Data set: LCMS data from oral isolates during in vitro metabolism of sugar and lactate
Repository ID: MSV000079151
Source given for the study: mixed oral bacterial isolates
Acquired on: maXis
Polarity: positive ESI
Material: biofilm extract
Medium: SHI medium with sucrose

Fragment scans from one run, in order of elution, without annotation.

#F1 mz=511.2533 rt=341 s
109.126:17 140.990:14 227.118:88 228.117:13 229.120:19 229.154:27 255.113:100 256.115:17 283.106:49 308.822:15 380.170:17 381.168:15 437.106:16 511.248:21

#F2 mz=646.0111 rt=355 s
247.138:12 279.144:8 372.812:10 376.972:8 377.258:9 380.663:8 389.915:8 461.112:9 491.789:10 585.258:10 619.831:8 622.209:9 627.178:9 644.010:100

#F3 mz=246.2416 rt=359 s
102.089:27 155.059:12 165.040:14 171.049:11 174.989:9 188.927:13 198.091:11 199.099:10 206.131:11 228.236:9 229.228:11 231.137:14 235.986:13 246.242:100

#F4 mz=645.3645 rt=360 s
106.060:46 217.136:32 247.132:36 279.161:32 279.207:41 354.197:38 359.929:39 419.401:35 473.280:100 474.275:52 518.131:36 625.258:32 643.542:33 643.577:35

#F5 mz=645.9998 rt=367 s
177.126:6 184.082:7 229.155:8 289.176:7 297.130:7 309.112:7 318.124:7 392.147:7 427.459:7 466.150:6 527.254:7 591.166:10 611.176:7 644.010:100

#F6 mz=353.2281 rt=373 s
149.008:8 170.111:7 210.925:7 230.134:7 261.240:7 265.071:6 284.098:6 299.706:7 302.279:7 302.960:11 331.222:7 334.141:7 346.191:7 353.231:100

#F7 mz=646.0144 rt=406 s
102.051:9 235.137:10 253.143:9 264.884:9 278.145:9 279.121:9 332.210:8 385.164:10 432.137:9 452.031:11 604.032:8 606.115:10 644.014:100 644.104:10

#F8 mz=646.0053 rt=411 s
115.973:12 188.955:10 206.042:9 296.980:12 424.919:11 472.143:13 476.442:9 503.505:10 518.496:10 545.151:9 558.267:12 592.920:10 644.011:100 644.120:12

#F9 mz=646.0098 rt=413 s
110.085:8 150.056:7 238.972:8 273.073:10 282.926:7 337.104:7 367.176:8 405.177:6 439.457:7 479.210:9 530.807:7 581.259:7 596.051:7 644.012:100

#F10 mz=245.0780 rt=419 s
116.955:6 121.073:6 124.087:4 128.963:7 131.852:7 164.978:7 165.165:9 168.931:5 172.035:8 199.007:8 203.114:7 224.926:5 226.949:7 245.076:100

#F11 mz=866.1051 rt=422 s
161.883:6 198.861:5 218.853:5 228.936:6 245.076:100 246.081:21 263.100:7 362.108:5 399.003:6 433.154:5 644.012:18 645.009:11 823.307:6 864.372:6

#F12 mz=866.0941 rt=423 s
84.875:7 183.190:5 244.985:6 245.079:100 246.080:14 299.052:5 403.040:8 489.201:5 490.842:8 644.009:23 646.031:6 735.103:7 806.894:5 864.314:6

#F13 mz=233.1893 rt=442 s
82.031:10 91.054:11 95.089:9 105.065:10 132.932:12 133.067:11 133.103:11 163.064:10 188.131:13 189.945:10 201.119:10 202.132:10 217.158:37 233.190:100

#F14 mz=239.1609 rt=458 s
108.951:13 111.042:13 134.902:12 136.924:9 153.031:15 164.981:13 177.155:12 178.055:10 183.077:9 189.100:13 211.011:11 219.000:10 235.927:11 239.162:100

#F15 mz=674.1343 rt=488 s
521.124:9 557.167:28 558.163:13 614.174:15 615.171:6 616.178:100 617.179:38 617.550:6 618.175:20 638.156:6 654.176:6 656.164:19 657.177:10 674.134:26

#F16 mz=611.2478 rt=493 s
349.186:6 470.874:6 471.128:5 496.147:8 497.150:7 498.154:24 554.178:6 555.169:85 555.253:9 556.171:25 557.165:100 557.299:6 558.169:12 599.160:10

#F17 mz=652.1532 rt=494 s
296.110:8 462.196:9 499.147:9 516.216:9 528.140:10 555.162:36 556.161:12 556.194:11 557.158:36 614.179:100 615.183:9 616.173:60 641.168:9 652.149:17

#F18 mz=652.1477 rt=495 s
394.880:14 480.694:12 555.164:41 557.165:49 558.153:16 613.896:14 614.177:100 615.182:46 616.174:94 616.235:20 616.323:13 616.613:14 617.174:16 650.148:16

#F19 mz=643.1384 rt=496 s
146.974:71 195.006:63 227.141:64 232.926:81 273.855:65 295.207:67 331.004:64 405.069:70 429.220:68 458.294:68 615.769:75 615.962:76 616.180:100 631.086:69

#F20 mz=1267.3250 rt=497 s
445.079:11 575.178:11 613.163:12 614.177:10 615.177:18 616.171:100 617.174:35 618.307:11 644.010:13 674.154:10 675.125:10 793.975:10 1035.553:20 1233.432:11

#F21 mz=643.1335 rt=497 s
137.026:89 356.978:80 402.225:100 407.437:85 416.016:82 422.137:85 463.308:88 523.172:86 533.076:83 571.190:76 602.162:79 617.184:80 618.180:83 619.192:77

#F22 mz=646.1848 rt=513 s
138.048:11 400.068:12 424.124:11 450.139:13 518.305:12 526.166:14 541.148:11 557.141:12 612.139:16 616.175:12 616.914:15 631.154:12 644.006:100 646.183:32

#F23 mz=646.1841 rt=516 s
135.076:12 208.963:15 500.178:14 503.299:13 512.109:12 524.173:14 572.136:20 607.765:13 616.168:18 631.174:24 632.174:13 643.884:17 644.013:100 646.186:23

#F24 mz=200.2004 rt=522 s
81.892:15 96.938:13 111.932:14 116.107:13 117.972:14 128.960:14 155.974:16 157.063:15 167.032:17 174.957:10 178.996:12 182.972:11 197.976:10 200.200:100

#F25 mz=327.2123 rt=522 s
46.968:12 151.075:13 172.863:16 207.085:12 227.887:12 248.954:19 257.070:15 266.075:13 267.260:12 270.880:12 289.142:14 297.041:12 325.290:12 327.212:100

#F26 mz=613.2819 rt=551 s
447.234:4 496.149:5 498.146:11 499.154:4 554.239:4 555.166:18 556.161:7 556.232:4 557.081:5 557.163:100 558.166:22 558.257:7 575.823:4 613.274:4

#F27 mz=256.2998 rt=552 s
120.093:6 133.049:12 145.124:10 149.136:10 181.135:11 193.936:9 215.916:5 217.934:11 219.215:5 230.246:5 252.969:9 256.298:100

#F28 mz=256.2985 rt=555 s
72.098:7 120.112:5 142.944:5 164.154:5 164.986:5 171.124:5 183.909:4 197.015:4 197.794:4 212.234:7 215.925:5 230.245:22 232.859:5 256.299:100

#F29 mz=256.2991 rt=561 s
129.089:4 131.085:4 135.077:4 156.155:5 158.980:4 167.032:4 183.160:4 220.908:4 230.247:14 231.249:6 235.049:4 240.233:8 248.926:4 256.299:100

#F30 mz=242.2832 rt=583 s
89.126:12 134.896:8 147.094:13 159.082:8 164.088:16 183.015:7 188.995:10 195.831:14 196.937:12 196.959:9 201.172:11 215.014:8 228.022:10 242.282:100
